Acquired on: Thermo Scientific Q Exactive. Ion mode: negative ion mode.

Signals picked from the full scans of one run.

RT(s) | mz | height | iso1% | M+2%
221 | 219.175 | 1.0e5 | - | -
222 | 241.073 | 1.9e5 | - | -
223 | 179.038 | 4.1e5 | - | -
223 | 157.996 | 1.6e5 | - | -
224 | 208.934 | 9.7e4 | - | -
224 | 153.981 | 1.6e5 | - | -
225 | 158.123 | 2.4e5 | - | -
225 | 330.918 | 8.1e4 | - | -
227 | 119.976 | 2.8e5 | - | -
229 | 157.999 | 2.3e5 | - | -
230 | 160.067 | 1.1e5 | - | -
231 | 135.971 | 2.9e5 | - | -
231 | 83.025 | 4.5e5 | 5 | -
232 | 130.066 | 4.7e5 | 10 | -
232 | 157.997 | 2.7e5 | 11 | -
233 | 130.996 | 1.3e5 | - | -
233 | 155.061 | 2.5e5 | - | -
233 | 132.045 | 8.0e4 | - | -
234 | 115.003 | 1.4e5 | - | -
234 | 135.045 | 6.0e5 | 10 | -
234 | 186.103 | 5.4e5 | - | -
236 | 221.104 | 1.2e5 | - | -
237 | 194.057 | 9.8e4 | - | -
238 | 279.614 | 1.1e5 | - | -
238 | 149.024 | 9.5e4 | - | -
239 | 80.916 | 2.5e5 | - | -
239 | 163.040 | 1.6e5 | - | -
240 | 78.918 | 2.1e5 | - | -
240 | 157.996 | 1.7e5 | - | -
240 | 303.232 | 1.1e5 | 21 | -
241 | 158.125 | 1.5e5 | - | -
242 | 130.059 | 9.7e4 | - | -
244 | 282.252 | 8.0e4 | - | -
245 | 281.248 | 3.9e5 | - | -
245 | 319.240 | 8.3e4 | - | -
245 | 248.080 | 7.4e4 | 30 | -
246 | 279.232 | 2.3e5 | 20 | -
246 | 158.123 | 1.2e5 | - | -
246 | 558.332 | 1.2e5 | - | -
246 | 769.501 | 1.4e5 | 50 | -
247 | 96.960 | 1.2e5 | - | -
247 | 157.997 | 1.2e5 | - | -
248 | 92.034 | 1.6e5 | - | -
248 | 121.032 | 1.1e5 | - | -
248 | 161.009 | 5.2e5 | - | -
248 | 147.012 | 9.7e4 | - | -
248 | 190.007 | 9.0e4 | 21 | -
248 | 166.025 | 7.7e4 | - | -
249 | 99.009 | 1.3e5 | - | -
249 | 269.248 | 1.0e5 | - | -
250 | 115.040 | 4.9e5 | 6 | -
250 | 159.029 | 1.8e5 | - | -
250 | 208.985 | 1.5e5 | - | -
252 | 195.024 | 1.8e5 | - | -
252 | 241.217 | 1.2e5 | 17 | -
253 | 227.201 | 3.2e5 | 16 | -
253 | 356.171 | 1.1e5 | - | -
253 | 249.121 | 8.8e4 | - | -
253 | 280.070 | 8.6e4 | - | -
254 | 296.110 | 1.3e5 | - | -
254 | 173.004 | 2.1e5 | - | -
254 | 116.928 | 7.8e4 | - | -
255 | 295.609 | 4.2e5 | - | -
255 | 221.154 | 2.6e5 | 16 | -
255 | 118.030 | 1.4e5 | - | -
255 | 220.146 | 1.3e5 | - | -
255 | 236.105 | 3.7e5 | - | -
255 | 223.996 | 3.5e5 | 7 | 31
255 | 253.123 | 1.0e5 | 23 | -
256 | 190.014 | 4.1e5 | - | -
257 | 199.170 | 4.8e5 | - | -
257 | 264.008 | 1.5e5 | - | -
257 | 160.040 | 3.0e5 | - | -
257 | 242.122 | 2.0e5 | - | -
257 | 287.611 | 1.2e5 | - | -
257 | 185.154 | 9.0e4 | - | -
257 | 128.999 | 1.9e5 | - | -
257 | 197.038 | 1.3e5 | - | -
257 | 199.035 | 1.2e5 | - | -
258 | 106.041 | 1.1e5 | - | -
258 | 244.137 | 2.0e5 | 16 | -
258 | 116.004 | 3.8e5 | - | -
258 | 171.139 | 3.5e5 | 12 | -
258 | 118.001 | 2.5e5 | - | -
259 | 235.181 | 1.6e5 | 15 | -
259 | 273.033 | 8.6e4 | - | -
259 | 179.035 | 4.7e5 | 11 | -
259 | 107.050 | 1.6e5 | - | -
260 | 177.040 | 1.6e5 | - | -
260 | 288.619 | 8.0e4 | 42 | -
260 | 172.040 | 4.0e5 | - | -
260 | 513.271 | 1.9e5 | - | -
260 | 246.991 | 1.2e5 | - | -
260 | 137.986 | 1.1e5 | - | -
260 | 158.126 | 9.4e4 | - | -
260 | 236.026 | 8.1e4 | - | -
260 | 163.076 | 8.8e4 | - | -
260 | 149.043 | 7.5e4 | - | -
261 | 554.316 | 8.3e4 | - | -
261 | 143.107 | 6.8e5 | 8 | -
261 | 555.272 | 4.7e5 | 29 | 6
261 | 167.035 | 1.8e5 | - | -
261 | 200.050 | 1.8e5 | - | -
261 | 238.067 | 1.4e5 | - | -
261 | 200.075 | 1.3e5 | - | -
261 | 108.021 | 1.3e5 | - | -
261 | 592.363 | 1.1e5 | 70 | -
261 | 197.056 | 9.4e4 | - | -
261 | 105.038 | 8.3e4 | - | -
261 | 498.289 | 7.5e4 | - | -
261 | 512.268 | 6.4e5 | - | -
261 | 93.034 | 1.7e5 | - | -
261 | 511.304 | 7.8e4 | - | -
262 | 129.092 | 3.0e5 | - | -
262 | 145.040 | 1.7e5 | - | -
262 | 258.116 | 1.1e5 | - | -
262 | 136.040 | 9.7e4 | - | -
262 | 243.046 | 9.0e4 | - | -
262 | 509.288 | 7.6e4 | - | -
262 | 764.522 | 6.3e5 | 50 | -
262 | 265.074 | 5.7e5 | - | -
262 | 267.090 | 3.9e5 | - | -
262 | 255.052 | 3.2e5 | 13 | 9
262 | 790.538 | 3.1e5 | 54 | 16
262 | 507.272 | 2.5e5 | 32 | -
262 | 334.251 | 2.1e5 | 26 | 37
262 | 788.522 | 1.7e5 | 55 | -
262 | 116.050 | 1.4e5 | - | -
262 | 786.507 | 1.1e5 | 50 | -
262 | 738.507 | 6.4e5 | 49 | 18
262 | 358.296 | 1.2e5 | - | -
262 | 736.491 | 1.1e5 | 46 | -
262 | 152.035 | 1.1e5 | - | -
262 | 332.236 | 8.6e4 | - | -
262 | 165.019 | 8.5e4 | - | -
263 | 215.014 | 1.5e5 | - | -
263 | 391.070 | 1.4e5 | 22 | 34
263 | 329.190 | 1.1e5 | - | -
263 | 219.077 | 8.9e4 | - | -
263 | 162.019 | 8.5e4 | - | -
263 | 889.533 | 7.7e4 | 67 | -
263 | 115.076 | 6.1e5 | 8 | -
263 | 188.035 | 1.3e5 | - | -
263 | 85.029 | 1.0e5 | - | -
263 | 120.986 | 8.9e4 | - | -
263 | 345.087 | 2.2e5 | 13 | -
263 | 187.051 | 1.0e5 | - | -
263 | 172.088 | 8.3e4 | - | -
263 | 216.077 | 8.0e4 | - | -
263 | 86.983 | 7.7e4 | - | -
264 | 888.530 | 1.2e5 | - | -
264 | 912.573 | 9.4e4 | 59 | -
264 | 864.530 | 3.5e5 | 57 | -
264 | 892.605 | 3.2e5 | 54 | 22
264 | 171.102 | 1.6e5 | - | -
264 | 333.111 | 1.4e5 | - | -
264 | 205.035 | 9.1e4 | - | -
264 | 188.075 | 8.9e4 | - | -
264 | 96.045 | 7.6e4 | - | -
264 | 868.561 | 3.2e5 | 53 | 38
264 | 888.574 | 2.9e5 | 60 | -
264 | 714.507 | 7.8e4 | - | -
264 | 89.015 | 7.4e4 | - | -
265 | 147.066 | 3.4e5 | - | -
265 | 140.035 | 1.8e5 | - | -
265 | 184.025 | 1.2e5 | - | -
265 | 183.066 | 9.4e4 | - | -
265 | 867.547 | 8.4e4 | - | -
265 | 154.014 | 4.1e5 | 8 | -
265 | 174.059 | 1.2e5 | - | -
265 | 146.024 | 4.2e5 | 8 | -
265 | 110.024 | 1.8e5 | - | -
265 | 192.066 | 1.1e5 | - | -
265 | 147.032 | 8.8e4 | - | -
265 | 87.035 | 7.9e4 | - | -
266 | 869.609 | 6.5e5 | 27 | -
266 | 171.056 | 1.8e5 | - | -
266 | 251.037 | 1.3e5 | - | -
266 | 182.082 | 1.1e5 | - | -
266 | 98.967 | 1.1e5 | - | -
266 | 368.105 | 1.0e5 | - | -
267 | 96.970 | 2.6e5 | - | -
267 | 160.043 | 1.2e5 | - | -
268 | 814.515 | 2.6e5 | 53 | -
268 | 838.559 | 2.5e5 | 53 | -
268 | 277.122 | 1.9e5 | - | -
268 | 86.024 | 1.0e5 | - | -
269 | 313.099 | 4.5e5 | 11 | 34
269 | 158.082 | 8.7e4 | - | -
269 | 802.515 | 8.1e4 | 44 | 36
269 | 826.559 | 7.4e4 | 70 | -
270 | 121.040 | 3.3e5 | 7 | -
270 | 219.175 | 1.4e5 | 17 | -
270 | 103.040 | 1.2e5 | - | -
270 | 843.591 | 1.6e5 | - | -
271 | 844.605 | 2.9e5 | 52 | -
271 | 788.499 | 1.0e5 | 45 | -
271 | 812.543 | 8.7e4 | - | -
271 | 821.567 | 1.5e5 | - | -
272 | 822.560 | 1.3e5 | 43 | -
272 | 236.033 | 1.2e5 | - | -
272 | 791.519 | 9.2e4 | - | -
272 | 820.563 | 2.7e5 | - | -
272 | 814.559 | 1.7e5 | 53 | -
273 | 790.515 | 2.0e5 | - | -
273 | 218.103 | 1.0e5 | - | -
273 | 141.017 | 4.0e5 | 6 | -
273 | 179.038 | 3.3e5 | 7 | -
276 | 136.891 | 1.3e5 | - | -
276 | 764.499 | 1.2e5 | 53 | -
276 | 788.544 | 9.5e4 | - | -
282 | 885.548 | 2.9e5 | 52 | 18
282 | 276.978 | 8.3e4 | - | -
289 | 208.934 | 1.8e5 | - | -
293 | 179.038 | 3.1e5 | - | -
304 | 356.103 | 2.6e5 | - | -
304 | 333.063 | 7.5e4 | - | -
305 | 332.059 | 5.8e5 | - | -
306 | 179.038 | 2.6e5 | - | -
307 | 334.056 | 2.1e5 | - | -
308 | 179.038 | 2.5e5 | - | -
312 | 179.038 | 2.5e5 | - | -
315 | 179.038 | 2.5e5 | - | -
319 | 222.010 | 1.9e5 | - | -
319 | 224.007 | 2.3e5 | - | -
320 | 179.038 | 2.3e5 | - | -
322 | 179.038 | 2.2e5 | - | -
325 | 179.038 | 2.2e5 | - | -
328 | 226.004 | 1.2e5 | - | -
329 | 257.068 | 1.2e5 | 14 | -
334 | 169.007 | 1.6e5 | - | -
341 | 330.919 | 1.1e5 | - | -
343 | 171.004 | 1.6e5 | - | -
351 | 343.498 | 8.6e4 | - | -
363 | 153.981 | 1.1e5 | - | -
370 | 198.954 | 1.1e5 | - | -
375 | 512.268 | 1.9e5 | - | -
378 | 106.041 | 8.0e4 | - | -
399 | 370.000 | 7.5e4 | - | -
400 | 169.070 | 3.6e5 | - | -
405 | 122.061 | 1.6e5 | - | -
406 | 206.040 | 3.3e5 | - | -
406 | 677.664 | 7.6e4 | - | -
410 | 550.661 | 8.6e4 | - | -
411 | 329.152 | 5.8e5 | 20 | -
411 | 236.105 | 1.5e5 | - | -
411 | 837.505 | 8.4e4 | - | -
412 | 498.990 | 3.1e5 | - | -
413 | 106.041 | 8.9e4 | - | -
414 | 802.003 | 7.5e4 | - | -
414 | 838.005 | 2.1e5 | - | -
415 | 294.179 | 3.3e5 | - | -
416 | 221.154 | 1.1e5 | - | -
416 | 518.654 | 8.9e4 | - | -
417 | 462.989 | 6.0e5 | - | -
417 | 353.987 | 3.0e5 | - | -
417 | 515.992 | 3.0e5 | - | -
417 | 694.666 | 2.6e5 | - | -
417 | 497.658 | 2.4e5 | - | -
417 | 146.967 | 1.6e5 | - | -
417 | 515.326 | 1.1e5 | - | -
417 | 784.336 | 8.8e4 | - | -
417 | 697.994 | 8.6e4 | - | -
417 | 544.490 | 8.2e4 | - | -
417 | 695.332 | 2.6e5 | - | -
417 | 331.149 | 1.8e5 | - | -
417 | 445.321 | 1.7e5 | - | -
417 | 446.652 | 1.1e5 | - | -
417 | 479.990 | 8.1e4 | - | -
418 | 462.323 | 9.5e4 | - | -
419 | 840.001 | 1.2e5 | - | -
419 | 695.997 | 2.5e5 | - | -
419 | 836.008 | 1.7e5 | 72 | -
419 | 693.335 | 1.7e5 | - | -
419 | 498.324 | 2.9e5 | - | -
420 | 428.984 | 1.2e5 | - | -
421 | 785.001 | 1.1e5 | - | -
422 | 500.321 | 2.3e5 | - | -
422 | 517.989 | 2.4e5 | - | -
422 | 427.653 | 1.7e5 | - | -
422 | 552.658 | 1.5e5 | - | -
422 | 551.327 | 1.3e5 | - | -
422 | 481.322 | 1.0e5 | - | -
422 | 640.332 | 8.0e4 | - | -
422 | 694.000 | 2.6e5 | - | -
422 | 428.319 | 1.4e5 | - | -
422 | 409.320 | 8.9e4 | - | -
423 | 839.003 | 1.4e5 | - | -
424 | 358.980 | 2.9e5 | - | -
424 | 491.487 | 2.0e5 | - | -
424 | 326.487 | 1.1e5 | - | -
424 | 458.995 | 8.0e4 | - | -
424 | 426.987 | 1.6e5 | - | -
424 | 496.993 | 1.4e5 | - | -
424 | 74.940 | 4.4e5 | - | -
424 | 331.480 | 4.4e5 | - | -
424 | 382.486 | 3.2e5 | - | -
424 | 501.652 | 1.1e5 | - | -
424 | 178.949 | 8.3e4 | - | -
424 | 514.660 | 7.6e4 | - | -
425 | 488.492 | 2.1e5 | - | -
425 | 500.987 | 1.5e5 | - | -
425 | 487.493 | 1.2e5 | - | -
425 | 359.978 | 8.9e4 | - | -
425 | 553.990 | 9.6e4 | - | -
425 | 658.664 | 8.9e4 | - | -
425 | 333.477 | 7.7e4 | - | -
426 | 199.970 | 4.3e5 | - | -
426 | 463.654 | 7.7e4 | - | -
426 | 327.485 | 4.1e5 | - | -
426 | 696.663 | 1.7e5 | - | -
426 | 836.673 | 1.4e5 | - | -
426 | 783.004 | 1.1e5 | - | -
426 | 839.336 | 9.7e4 | - | -
426 | 459.993 | 7.9e4 | - | -
426 | 499.655 | 2.8e5 | - | -
426 | 332.478 | 2.0e5 | - | -
426 | 692.669 | 1.1e5 | 37 | -
426 | 443.990 | 1.1e5 | - | -
427 | 518.987 | 7.4e4 | - | -
427 | 357.981 | 4.4e5 | - | -
427 | 490.489 | 2.6e5 | - | -
427 | 838.670 | 1.7e5 | - | -
427 | 513.995 | 1.3e5 | - | -
427 | 697.329 | 1.3e5 | - | -
427 | 595.496 | 9.1e4 | - | -
427 | 429.650 | 8.7e4 | - | -
428 | 489.490 | 2.4e5 | - | -
428 | 385.481 | 1.3e5 | - | -
428 | 444.655 | 1.5e5 | - | -
428 | 426.322 | 1.4e5 | - | -
428 | 844.562 | 1.2e5 | 59 | -
428 | 944.011 | 7.4e4 | - | -
429 | 816.531 | 1.3e5 | 46 | 40
429 | 837.339 | 1.2e5 | - | -
429 | 149.024 | 1.2e5 | - | -
430 | 241.030 | 2.4e5 | - | -
430 | 200.050 | 8.9e4 | - | -
430 | 295.609 | 2.3e5 | - | -
430 | 883.532 | 2.0e5 | 64 | -
430 | 243.046 | 1.4e5 | - | -
430 | 267.090 | 1.4e5 | - | -
430 | 327.181 | 1.2e5 | - | -
430 | 340.174 | 1.0e5 | - | -
430 | 931.516 | 9.1e4 | - | -
430 | 861.549 | 8.9e4 | - | -
430 | 606.310 | 8.6e4 | - | -
431 | 410.200 | 3.2e5 | - | -
431 | 951.542 | 1.3e5 | 58 | -
431 | 328.161 | 8.9e4 | - | -
431 | 166.062 | 8.8e4 | - | -
431 | 496.327 | 8.7e4 | - | -
431 | 490.263 | 8.0e4 | - | -
431 | 219.141 | 7.9e4 | - | -
431 | 270.618 | 7.9e4 | - | -
431 | 332.151 | 7.8e4 | - | -
431 | 296.617 | 5.9e5 | 35 | -
431 | 923.503 | 4.8e5 | 44 | 30
431 | 571.288 | 4.0e5 | 31 | -
431 | 336.159 | 2.9e5 | 48 | -
431 | 580.361 | 2.6e5 | 29 | -
431 | 144.045 | 2.6e5 | - | -
431 | 528.264 | 2.5e5 | 31 | -
431 | 933.532 | 2.1e5 | 51 | -
431 | 604.318 | 2.0e5 | - | -
431 | 645.303 | 1.7e5 | - | -
431 | 245.093 | 1.4e5 | - | -
431 | 917.539 | 1.3e5 | - | -
431 | 723.400 | 1.2e5 | - | -
431 | 568.362 | 1.1e5 | - | -
431 | 806.496 | 1.1e5 | 50 | -
431 | 337.167 | 1.1e5 | - | -
431 | 512.268 | 1.0e5 | - | -
431 | 329.169 | 1.0e5 | - | -
431 | 488.247 | 9.8e4 | - | -
431 | 312.088 | 9.4e4 | - | -
431 | 264.129 | 9.3e4 | - | -
431 | 408.184 | 9.1e4 | - | -
431 | 614.321 | 8.7e4 | - | -
431 | 782.497 | 8.5e4 | - | -
431 | 460.216 | 8.1e4 | - | -
431 | 260.034 | 7.9e4 | - | -
431 | 909.547 | 7.6e4 | - | -
431 | 595.288 | 6.3e5 | 29 | -
431 | 544.317 | 6.2e5 | 25 | 30
431 | 508.340 | 5.9e5 | 32 | -
431 | 478.294 | 5.6e5 | 24 | -
431 | 643.288 | 4.0e5 | 31 | -
431 | 330.134 | 3.7e5 | 43 | -
431 | 810.528 | 3.5e5 | 60 | -
431 | 857.517 | 3.5e5 | 54 | -
431 | 192.066 | 2.9e5 | - | -
431 | 834.527 | 2.7e5 | 54 | -
431 | 528.307 | 2.2e5 | 27 | -
431 | 626.347 | 2.0e5 | 56 | 60
431 | 597.304 | 2.0e5 | 43 | -
431 | 246.991 | 2.0e5 | - | -
431 | 572.347 | 1.9e5 | - | -
431 | 352.989 | 1.9e5 | - | -
431 | 663.291 | 1.8e5 | - | -
